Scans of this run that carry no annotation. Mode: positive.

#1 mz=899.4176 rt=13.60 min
52.0678 (4), 192.8739 (5), 232.9472 (9), 265.1748 (4), 270.9870 (9), 329.0263 (7), 367.1212 (5), 526.1594 (4), 555.2188 (72), 603.2222 (38), 766.6926 (5), 831.4271 (100)

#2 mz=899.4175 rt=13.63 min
148.9254 (5), 270.9864 (13), 273.1795 (6), 321.1792 (6), 345.0214 (9), 555.2191 (76), 603.2183 (59), 831.4268 (100)

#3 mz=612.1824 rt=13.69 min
91.0569 (41), 167.0550 (29), 221.0836 (11), 239.0944 (53), 240.0952 (16), 241.0914 (26), 285.0088 (22), 287.0085 (16), 299.0608 (37), 300.0616 (16), 301.0585 (32), 303.0193 (12), 305.0172 (11), 355.0690 (61), 356.0695 (37), 357.0670 (100), 375.0776 (16), 420.9924 (18)

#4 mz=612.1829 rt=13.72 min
91.0570 (42), 167.0550 (28), 221.0836 (11), 239.0945 (53), 240.0953 (16), 241.0916 (26), 285.0089 (22), 287.0090 (15), 299.0609 (37), 300.0615 (17), 301.0586 (32), 303.0195 (11), 305.0177 (11), 355.0692 (62), 356.0697 (37), 357.0671 (100), 375.0775 (16), 420.9922 (19)

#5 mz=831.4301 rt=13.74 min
61.9561 (5), 88.9767 (9), 101.9320 (6), 118.8624 (6), 152.0330 (7), 156.8955 (5), 270.9845 (22), 273.1792 (11), 370.1273 (6), 526.6487 (7), 555.2193 (100), 603.2188 (73), 824.0974 (7), 831.4270 (83)

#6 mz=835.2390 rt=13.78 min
91.0567 (16), 167.0548 (27), 225.0423 (14), 239.0942 (36), 240.0955 (16), 285.2415 (19), 299.0607 (36), 300.0613 (30), 301.0577 (27), 325.2118 (17), 325.2342 (17), 355.0674 (24), 356.0692 (29), 357.0664 (25), 358.0666 (15), 360.0276 (17), 399.2492 (38), 609.4462 (100)

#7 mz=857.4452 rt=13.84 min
270.9853 (15), 273.1788 (4), 329.0268 (10), 347.1947 (12), 555.2191 (100), 556.2228 (7), 629.2354 (21), 857.4424 (35)

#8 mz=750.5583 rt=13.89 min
71.0844 (7), 85.0997 (6), 327.0774 (21), 453.2177 (65), 579.3580 (100), 705.4981 (63)

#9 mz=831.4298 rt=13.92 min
270.9852 (21), 273.1792 (11), 321.1785 (14), 329.0264 (11), 555.2188 (100), 556.2221 (17), 603.2189 (67), 604.2206 (15), 831.4263 (77)

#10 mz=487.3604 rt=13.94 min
72.0807 (7), 79.0850 (5), 92.1016 (5), 104.9512 (5), 132.0009 (6), 137.8799 (5), 142.8508 (6), 144.0923 (5), 157.1835 (5), 202.9531 (5), 341.1776 (6), 359.3426 (15), 406.6534 (5), 432.4239 (5), 445.1694 (6), 487.3619 (100)

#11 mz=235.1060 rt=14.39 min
111.0531 (17), 131.9732 (3), 151.0385 (54), 175.0736 (2), 175.1105 (3), 179.1064 (6), 189.1258 (3), 211.9265 (4), 217.1211 (3), 235.1044 (100)

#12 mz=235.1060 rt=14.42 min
111.0532 (17), 113.9634 (3), 131.9739 (3), 147.0800 (2), 151.0386 (51), 151.0751 (2), 175.0753 (3), 175.1113 (2), 179.1063 (6), 189.0903 (2), 189.1269 (3), 211.9276 (3), 217.0847 (2), 217.1217 (3), 235.1058 (100)

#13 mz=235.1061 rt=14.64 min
111.0532 (16), 151.0386 (47), 175.0741 (3), 175.1107 (3), 179.1063 (4), 189.0900 (2), 189.1264 (2), 193.1221 (2), 217.1220 (4), 235.1066 (100)

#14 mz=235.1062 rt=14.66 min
111.0531 (20), 151.0386 (52), 175.0740 (3), 179.1056 (5), 189.0894 (3), 193.0843 (2), 211.9265 (3), 217.0847 (3), 217.1224 (4), 235.1045 (100)

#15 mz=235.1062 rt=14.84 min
111.0531 (17), 151.0386 (48), 175.0743 (3), 175.1111 (3), 179.1062 (4), 189.0888 (2), 189.1267 (2), 207.1007 (2), 211.9265 (2), 217.0840 (2), 217.1207 (4), 217.1577 (3), 235.1047 (100)

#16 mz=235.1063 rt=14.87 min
111.0532 (17), 151.0385 (50), 175.0750 (3), 175.1114 (2), 179.1060 (4), 189.1267 (3), 217.1198 (4), 235.1056 (100)

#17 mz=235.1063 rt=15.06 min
111.0532 (17), 151.0386 (49), 175.0757 (3), 175.1104 (2), 179.1064 (4), 189.0905 (2), 189.1270 (2), 217.1205 (3), 235.1047 (100)

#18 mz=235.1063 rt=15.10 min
111.0533 (17), 151.0386 (49), 161.0960 (3), 161.1316 (2), 175.0746 (4), 175.1104 (4), 179.1060 (4), 189.0909 (3), 189.1268 (3), 207.1012 (2), 217.0852 (3), 217.1219 (4), 235.1055 (100)

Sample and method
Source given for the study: environmental samples
MS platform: LTQ Orbitrap Elite
Sample: material: seawater or river water; setting: pier ocean water; extract: PPL solid-phase extraction; latitude and longitude as deposited: 32.58 N, 117.14 W; site: Imperial Beach; method: LC-MS/MS positive mode, LTQ Orbitrap Elite
Title: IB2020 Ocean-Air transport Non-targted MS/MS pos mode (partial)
